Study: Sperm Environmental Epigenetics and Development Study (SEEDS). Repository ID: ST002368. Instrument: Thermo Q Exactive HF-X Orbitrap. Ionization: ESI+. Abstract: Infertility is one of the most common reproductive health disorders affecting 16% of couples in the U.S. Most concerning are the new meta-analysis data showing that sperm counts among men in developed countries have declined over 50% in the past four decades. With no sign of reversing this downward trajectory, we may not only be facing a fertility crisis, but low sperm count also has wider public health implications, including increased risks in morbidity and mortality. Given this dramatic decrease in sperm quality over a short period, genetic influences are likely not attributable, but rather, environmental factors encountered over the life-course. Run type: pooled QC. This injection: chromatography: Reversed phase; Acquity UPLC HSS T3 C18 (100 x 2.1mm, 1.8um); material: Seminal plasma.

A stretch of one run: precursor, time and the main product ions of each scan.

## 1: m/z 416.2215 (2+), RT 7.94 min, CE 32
MINOR, below 8%	170.0596,241.0841,304.1662,369.1867,511.2719,668.3446,714.3489
MODERATE, 8-33%	70.0653,84.0446,86.0965,102.0549,112.0870,115.0868,130.0656,132.0812,187.0866,287.1401,335.1797,343.6845,348.6765,482.2731,510.2674,696.3490
MAJOR, above 33% of base peak	72.0809,118.0865,159.0919,334.6790,397.1841

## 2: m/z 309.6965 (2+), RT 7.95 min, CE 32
MODERATE, 8-33%	72.9364,110.4776,129.1020,130.0867,136.0747,147.1128,156.0766,190.8731,208.8839,209.8873,218.8681,262.8959,263.8991,266.1602,281.1862,284.1716,288.3183,291.6841,292.1887,299.2005,301.1933,317.2140,426.2682,427.2816
MAJOR, above 33% of base peak	84.0811,110.0714,300.6916,309.6966

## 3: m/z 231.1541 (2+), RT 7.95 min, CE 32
MINOR, below 8%	61.0394,62.3928
MODERATE, 8-33%	51.9329,81.0700,84.9593,105.0696,159.0130,183.9125,185.0074,185.0972,188.9223,198.9845,199.0237,199.9438,203.0165,217.9545
MAJOR, above 33% of base peak	84.0808,105.0339,213.1421,217.0398,222.1485

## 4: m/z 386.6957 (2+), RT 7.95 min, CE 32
MINOR, below 8%	156.1018,240.0976,290.1237,308.1573,313.1877,323.1749,346.6693,357.1759
MODERATE, 8-33%	129.0661,141.0660,169.1341,210.0873,213.1251,241.1171,242.1514,243.1332,248.1132,254.1510,257.1202,265.6337,298.1384,367.1621,385.1731
MAJOR, above 33% of base peak	84.0444,86.0964,101.0711,132.1020,197.1289

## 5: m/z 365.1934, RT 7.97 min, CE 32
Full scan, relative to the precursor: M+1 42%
MINOR, below 8%	69.0713,110.0711,347.1824
MODERATE, 8-33%	218.8694,333.1006,336.9317
MAJOR, above 33% of base peak	365.1963

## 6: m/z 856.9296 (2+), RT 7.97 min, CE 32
MODERATE, 8-33%	147.0764,209.0930,221.1286,226.1194,227.0669,230.1137,244.0923,245.0764,249.1241,261.1190,345.1402,358.1619,649.2957,667.3224,848.4114,878.4736,1047.5393
MAJOR, above 33% of base peak	120.0809,129.1023,136.0758,176.1070,231.1132,243.1454,389.2119,503.2554,666.3209,765.3888,856.9235

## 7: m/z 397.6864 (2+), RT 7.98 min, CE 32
MINOR, below 8%	70.0655,82.7968,110.0968,188.8317,296.1428,318.1443,366.1746,389.1705,508.2548,524.1968,611.2916
MODERATE, 8-33%	84.0441,101.0702,112.1119,132.1013,156.1014,169.1336,197.1271,213.1233,319.1466,367.1736,441.1686,491.2159,554.2480,619.2858,637.2928
MAJOR, above 33% of base peak	86.0965,375.6926

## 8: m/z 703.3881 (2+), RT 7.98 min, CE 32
MINOR, below 8%	101.0710,102.0555,129.0662,130.0501,136.0757,147.0773,186.1251,201.1239,229.1185,234.1084,240.1351,259.1071,419.2301,548.2732,647.3356,694.3807,694.8737,760.4326,813.7764,856.4604,856.7845,1130.6266
MODERATE, 8-33%	110.0716,129.1024,165.1028,276.1340
MAJOR, above 33% of base peak	120.0810,703.3879

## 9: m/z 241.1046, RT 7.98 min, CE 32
MINOR, below 8%	55.9345,72.9366,81.0336,106.0373,182.9751,194.9738,196.9188,200.9853,201.9233,209.1150,210.9890,211.0291,212.9850,227.9385,229.0010,229.9189
MODERATE, 8-33%	183.9122,208.9890,226.9954
MAJOR, above 33% of base peak	105.0336,241.1048

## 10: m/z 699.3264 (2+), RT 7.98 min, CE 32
MODERATE, 8-33%	129.1020,132.1022,213.0982,233.1648,610.8396,638.8477,802.4336,808.7734,814.1078,814.4462,841.7897,845.4528,851.7936,888.8491,889.1413,916.9535,917.4525,990.9979
MAJOR, above 33% of base peak	101.0710,110.0715,120.0809,201.1238,460.2808,677.3326,677.8300,808.4352,851.1194,851.4610

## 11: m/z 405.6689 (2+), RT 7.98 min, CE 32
MINOR, below 8%	75.2011,77.6598,84.0443,108.8782,169.2772,239.0790,405.6646,411.3922
MODERATE, 8-33%	86.0968,120.0811,225.0938,240.0998,247.5863,304.1268,304.6214,318.1265,318.6214,327.6318,375.1581,384.1719
MAJOR, above 33% of base peak	327.1307,383.6744

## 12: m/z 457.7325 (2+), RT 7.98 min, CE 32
MODERATE, 8-33%	84.0445,110.0706,120.0805,212.1409,239.1003,256.1301,302.8081,744.2048
MAJOR, above 33% of base peak	72.0810,86.0965,201.1242,324.1275,403.2297,422.1975,440.2122,532.2667,631.3373

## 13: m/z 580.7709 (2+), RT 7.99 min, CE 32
MINOR, below 8%	101.0711,201.1242,221.1292,391.1627,526.2375,641.2791,684.2601,744.8665,745.8535,795.8830,851.4092
MODERATE, 8-33%	84.0441,84.0808,86.0965,110.0711,121.0844,129.1027,136.0756,176.1075,249.1232,267.1350,369.1678,411.7176,640.2818,745.3620,822.4225,850.4177
MAJOR, above 33% of base peak	120.0811

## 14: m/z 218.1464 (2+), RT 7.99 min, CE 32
MODERATE, 8-33%	71.0860,72.9369,81.0335,84.0812,90.9477,99.0806,100.0839,118.0760,129.0917,131.0848,138.5942,145.0500,152.0905,161.0962,173.0122,186.0088,186.1393,187.0029,187.9770,190.0249,195.6465,201.0458,204.0154,209.1416,418.2673
MAJOR, above 33% of base peak	138.0924,195.1439,205.0123

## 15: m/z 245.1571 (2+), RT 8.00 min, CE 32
MODERATE, 8-33%	70.0655,81.0696,84.9607,87.0794,105.0340,109.0645,113.0340,114.1031,120.0806,145.0866,164.8999,165.1025,175.1188,194.1242,199.9448,201.9241,212.9482,213.9603,217.9560,218.8683,220.8849,227.1474,231.0494,231.9702,236.6547,260.2024
MAJOR, above 33% of base peak	183.9125,236.1520

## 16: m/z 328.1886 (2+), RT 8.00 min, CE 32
MINOR, below 8%	71.6123,81.0698,97.1007,98.9836,105.0684,107.0487,156.0759,214.9584,250.1762,264.6708,274.1725,319.6844
MODERATE, 8-33%	85.0280,103.0540,107.0850,110.0714,125.0957,255.1687,264.1706,273.6767,282.6856,296.6772,319.1829
MAJOR, above 33% of base peak	273.1782,282.1829,296.1804,305.1859,305.6874

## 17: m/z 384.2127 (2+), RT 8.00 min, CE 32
MODERATE, 8-33%	70.0653,81.0699,93.0698,107.7864,110.0728,112.0860,121.1016,128.0710,145.0999,169.5776,286.1489,302.8019,311.0891,357.2033,366.2012,375.7131,415.1956,573.7832
MAJOR, above 33% of base peak	175.1181,225.0924,243.1040,304.1631,375.2094,459.2221

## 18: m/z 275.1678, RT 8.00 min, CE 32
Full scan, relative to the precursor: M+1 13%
MODERATE, 8-33%	55.9626
MAJOR, above 33% of base peak	84.0808,84.9597,87.0551,98.1210,190.8981,201.0800,204.9089,242.9299,260.9015

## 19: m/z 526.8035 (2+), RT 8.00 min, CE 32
MINOR, below 8%	79.0546,84.0446,84.0810,112.0870,119.0854,129.1030,158.0928,175.1185,209.1409,222.6556,257.6384,343.1829,351.6975,452.2480,461.7603,711.3652
MODERATE, 8-33%	86.0964,110.0717,201.1236,314.1845,461.2561,509.3149,518.3001,522.0162,522.2646,522.5143
MAJOR, above 33% of base peak	517.7966,526.8026

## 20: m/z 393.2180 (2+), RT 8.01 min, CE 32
MODERATE, 8-33%	118.4686,286.1520,311.0938,339.3845,384.2178,459.2185
MAJOR, above 33% of base peak	175.1187,259.0848

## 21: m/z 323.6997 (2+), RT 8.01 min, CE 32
MINOR, below 8%	60.0562,72.9371,112.0868,133.5910,157.1088,164.0715,190.8746,215.8294,248.8808,258.8631,299.2011,306.1839,313.1791,426.2762,472.2813
MODERATE, 8-33%	70.0655,110.0713,156.0775,156.5931,175.1189,208.8846,218.8695,305.6889,308.9309,312.1767,315.1968
MAJOR, above 33% of base peak	314.6945,323.6984

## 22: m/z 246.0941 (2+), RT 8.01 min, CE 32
MINOR, below 8%	55.9347,60.3079,70.0650,85.0287,108.0541,114.1026,165.9014,167.9176,175.1194,181.9337,183.9419,197.9267,219.9336,227.6473,227.9763,231.0894,237.1583,302.7755
MODERATE, 8-33%	168.9255,185.9286,201.9230,203.9393,213.9589,231.9691,236.6535
MAJOR, above 33% of base peak	183.9125,199.9436,217.9542

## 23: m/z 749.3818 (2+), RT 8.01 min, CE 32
MINOR, below 8%	185.1662,249.0961,266.1246,735.3809,744.8813,755.0670,792.4035,857.4550,869.4101,884.0879,912.7798,927.4648,950.4889
MODERATE, 8-33%	120.0807,129.1028,136.0762,245.0781,663.3381,694.3555,694.8491,743.8875,744.3798,749.3757,800.4291,800.9342,801.4270,927.1079
MAJOR, above 33% of base peak	110.0716

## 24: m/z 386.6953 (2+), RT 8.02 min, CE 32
MODERATE, 8-33%	110.0709,399.6296,462.9097
MAJOR, above 33% of base peak	84.0442,86.0968,132.1019

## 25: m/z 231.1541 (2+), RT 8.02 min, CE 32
MODERATE, 8-33%	55.0545,81.0697,84.9600,86.0962,105.0344,109.0647,130.0859,131.0845,159.0124,183.9125,185.0070,192.1236,198.9841,199.0220,199.0645,200.1529,201.1246,203.0170,213.6436,222.6506,235.0839,296.2016,426.2664
MAJOR, above 33% of base peak	84.0806,213.1426,217.0330,217.0747,222.1485

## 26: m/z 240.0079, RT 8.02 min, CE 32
MODERATE, 8-33%	55.9350,151.0743,225.9439,225.9968,228.0199
MAJOR, above 33% of base peak	105.0337,181.9163,226.0426

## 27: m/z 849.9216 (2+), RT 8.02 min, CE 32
MODERATE, 8-33%	130.0502,147.0764,207.1131,208.1089,209.0922,217.0963,226.1192,227.0668,230.1134,244.0917,245.0768,261.1188,318.1455,358.1620,649.2939,667.3232,841.4142,878.4746,1033.5255
MAJOR, above 33% of base peak	120.0810,129.1025,136.0758,243.1454,389.2113,503.2565,666.3218,765.3901,849.9114

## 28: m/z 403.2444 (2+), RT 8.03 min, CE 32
MINOR, below 8%	84.0442,101.1062,129.1223,147.1136,195.0873,240.1333,332.1963,376.7207,385.7240,394.2515,394.7381,410.2869,411.2806,429.2994,447.3039,456.2890,513.3110,531.3218,641.3700,642.3481,677.3893
MODERATE, 8-33%	110.0718,129.1022,130.0863,428.2946,446.3012
MAJOR, above 33% of base peak	84.0809,403.2459

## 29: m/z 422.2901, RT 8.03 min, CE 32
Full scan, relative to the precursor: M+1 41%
MINOR, below 8%	69.0704,72.0816,81.0698,84.0811,99.0804,110.0711,157.1017,179.0943,180.1038,180.1391,183.1171,208.1323,306.1708,388.8489
MODERATE, 8-33%	70.0652
MAJOR, above 33% of base peak	198.1489,422.2878

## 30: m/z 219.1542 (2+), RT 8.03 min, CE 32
MINOR, below 8%	84.9596,99.0804,129.1023,130.0874,131.0855,133.1004,147.1126,156.9916,159.0815,172.9851,173.0121,188.9711,189.0142,196.1512,204.9737,206.9803
MODERATE, 8-33%	84.0809,139.0993,153.0971,161.0098,173.0487,175.0017,187.0014,190.9948,191.0581,201.0473,210.1473
MAJOR, above 33% of base peak	205.0119

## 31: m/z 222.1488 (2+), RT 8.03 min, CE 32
MINOR, below 8%	65.4344,72.9368,84.0807,84.9595,86.0960,113.7828,128.2702,148.9551,149.0582,161.9626,185.1714,207.0337,207.9689,209.0126,213.1438,222.1508,224.9920,225.0816
MODERATE, 8-33%	227.0203
MAJOR, above 33% of base peak	225.0431

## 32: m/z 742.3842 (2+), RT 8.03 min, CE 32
MODERATE, 8-33%	127.0873,136.0758,155.0824,185.1646,191.0832,195.0852,201.1231,245.0780,266.1257,381.1731,624.3018,685.3065,694.3557,709.8630,733.3565,737.3705,738.1157,738.3721,744.3828,760.3807,761.3431,800.4323,800.9316,811.4120,997.4710
MAJOR, above 33% of base peak	110.0714,120.0809,129.1024

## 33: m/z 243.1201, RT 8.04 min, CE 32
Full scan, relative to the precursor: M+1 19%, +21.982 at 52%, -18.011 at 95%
MINOR, below 8%	84.9598,91.0317,98.9758,110.0701,159.0092,162.8996,168.9283,181.9163,182.9084,187.0354,201.0824,210.9394,214.9291,224.9193
MODERATE, 8-33%	104.1073,183.9124,184.9124,196.9207,200.9199,202.8749,202.9232,220.8839,228.9450,229.0024
MAJOR, above 33% of base peak	243.1209

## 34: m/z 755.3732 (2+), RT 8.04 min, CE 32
MODERATE, 8-33%	106.0502,120.0809,129.0667,130.0492,136.0758,147.0767,157.0612,175.0718,187.1088,193.0808,209.0922,226.1205,245.0806,444.2904,666.3307,695.6080,744.8580,905.4601,927.4461,941.7942,942.4500,991.4846,991.9878,992.4823,1020.4989
MAJOR, above 33% of base peak	110.0715,129.1027,755.3743

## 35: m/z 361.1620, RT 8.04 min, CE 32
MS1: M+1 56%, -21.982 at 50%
MINOR, below 8%	71.0481,84.0439,86.0960,302.8069,343.1498
MAJOR, above 33% of base peak	361.1615

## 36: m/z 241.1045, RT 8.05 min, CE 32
MINOR, below 8%	62.9531,84.9593,87.0451,192.9795,217.1191
MODERATE, 8-33%	181.9165,196.9177,203.9349,211.0284,226.9603,227.9380
MAJOR, above 33% of base peak	105.0342,183.9124,201.9234,227.0201,229.0017,241.1036

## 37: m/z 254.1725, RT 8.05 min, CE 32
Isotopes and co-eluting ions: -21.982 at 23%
MINOR, below 8%	84.9593,219.1765,240.9386,241.0350
MAJOR, above 33% of base peak	254.1732

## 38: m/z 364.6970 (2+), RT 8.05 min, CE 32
MODERATE, 8-33%	56.5912,80.7082,130.8839,136.0753,202.8765,451.1938
MAJOR, above 33% of base peak	110.0715,218.8687,251.0990,336.9312,346.1660,347.1806

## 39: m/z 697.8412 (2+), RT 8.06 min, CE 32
MODERATE, 8-33%	120.0808,129.0665,183.0768,185.0928,201.1254,226.1184,240.0975,249.1232,277.1181,295.1373,313.1494,328.1624,373.2090,440.2010,669.3016,694.8566,744.3746
MAJOR, above 33% of base peak	101.0709,110.0718,129.1021,136.0761,169.1331,197.1307,286.1759,311.1340,439.1913,570.2328,598.3218

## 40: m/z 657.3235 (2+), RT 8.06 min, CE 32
MODERATE, 8-33%	101.0707,129.1024,130.0503,136.0754,138.0555,147.0768,167.0922,195.0871,201.1252,204.0867,245.0766,249.0990,284.1352,384.2148,398.2040,490.2310,648.3367,648.7906,653.0751,653.3223,685.3218,741.8575,742.3582,769.3655,932.4223
MAJOR, above 33% of base peak	110.0715,120.0809,657.3308

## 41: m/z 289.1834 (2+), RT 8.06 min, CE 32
MODERATE, 8-33%	84.5457,92.5127,106.2887,183.0694,215.1407,218.6510,219.0907,227.6562,242.9266,261.1017,289.1830,302.8118,460.4156
MAJOR, above 33% of base peak	201.0790,243.0906

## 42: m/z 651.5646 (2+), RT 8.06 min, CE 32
MODERATE, 8-33%	101.0712,102.0551,130.0499,147.0765,156.0775,182.0828,195.0870,201.1222,226.1194,227.0663,233.1631,249.1018,293.1130,330.0923,367.2020,480.3019,647.5506,651.5720,673.2951,792.4385,845.4152,845.9140,863.4843,991.5256
MAJOR, above 33% of base peak	110.0717,120.0810,129.1026,136.0758

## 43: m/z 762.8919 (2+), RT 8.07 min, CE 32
MINOR, below 8%	112.4841,195.0808,346.8361
MODERATE, 8-33%	120.0809,136.0753,181.0603,185.1642,209.0971,213.1589,245.0770,249.0992,266.1219,689.9989,694.8347,744.3814
MAJOR, above 33% of base peak	110.0712,129.1018

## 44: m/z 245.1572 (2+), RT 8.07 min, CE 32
MINOR, below 8%	85.0646
MODERATE, 8-33%	70.0652,81.0702,87.0789,109.0642,112.0869,114.1027,120.0805,129.0695,143.0843,145.0642,145.0878,158.0948,165.1021,175.1194,183.9123,185.1311,194.1231,207.1305,214.1573,215.1295,217.9541,218.8687,227.1463,236.6522,260.2004
MAJOR, above 33% of base peak	236.1521,245.1564

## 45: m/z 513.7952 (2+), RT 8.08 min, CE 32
MINOR, below 8%	72.0810,84.0446,129.0664,141.1028,185.1647,186.1242,187.1051,225.1243,258.1466,333.1760,337.2161,432.2450,545.3297,577.3359,595.3475,673.4286,823.4672
MODERATE, 8-33%	86.0965,102.0551,130.0865,147.1131,197.1288,204.1344,240.1343,315.1657
MAJOR, above 33% of base peak	84.0809,129.1024,513.7959

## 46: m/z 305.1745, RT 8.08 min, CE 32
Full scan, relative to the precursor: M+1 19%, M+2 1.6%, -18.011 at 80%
MODERATE, 8-33%	81.0336,81.0702,91.0544,93.0700,95.0857,105.0702,119.0853,129.0702,133.0652,143.0859,145.1015,147.0803,157.1020,167.0851,169.1016,175.0764,181.1011,183.1156,223.1482,227.1449,245.1563
MAJOR, above 33% of base peak	117.0700,131.0858,241.1591,259.1703,269.1538,287.1644,305.1730

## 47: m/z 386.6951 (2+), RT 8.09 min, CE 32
MINOR, below 8%	60.0442,129.0659,149.0679,154.0182,209.0862,400.1569,503.3369
MODERATE, 8-33%	101.0708,141.0655,216.0967,227.1128,467.2115,484.2142
MAJOR, above 33% of base peak	84.0446,86.0966,132.1027,368.1533

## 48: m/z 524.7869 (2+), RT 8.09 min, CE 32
MINOR, below 8%	84.0445,86.0963,102.0551,110.0717,129.0700,130.0866,147.1130,151.0844,197.1292,204.1342,226.1159,240.1340,376.1505,439.2169,454.2318,515.7826,516.2790,567.3099,568.3193,577.3310,595.3438,695.4042,845.4310,920.4746,1026.5708
MODERATE, 8-33%	84.0808,129.1024
MAJOR, above 33% of base peak	524.7871

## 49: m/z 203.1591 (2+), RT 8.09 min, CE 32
MINOR, below 8%	58.0656,72.0809,83.0851,84.0807,110.9566,126.0545,126.9544,129.0724,137.1018,143.0850,143.9740,144.9975,157.1008,161.0117,168.4732,170.9914,175.9628,185.0066,185.0966,185.1461,189.9765,194.6565,370.2737
MODERATE, 8-33%	84.9599,188.9976,194.1538
MAJOR, above 33% of base peak	112.1122,129.1387

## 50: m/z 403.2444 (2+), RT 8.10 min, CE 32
MINOR, below 8%	84.0442,139.0873,195.0849,240.1333,332.1907,367.7176,376.7193,377.2213,394.2408,394.7360,411.2669,429.2973,447.3072,456.2857,513.3044,531.3231,532.3234,641.3679,642.3547,659.3847
MODERATE, 8-33%	110.0715,129.1025,130.0867,147.1132,428.2881,446.3017
MAJOR, above 33% of base peak	84.0809,403.2457

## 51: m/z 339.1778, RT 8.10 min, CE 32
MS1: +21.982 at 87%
MINOR, below 8%	84.9789,110.0718,113.0442,202.8715,310.9310
MODERATE, 8-33%	84.0810,321.1700
MAJOR, above 33% of base peak	339.1794
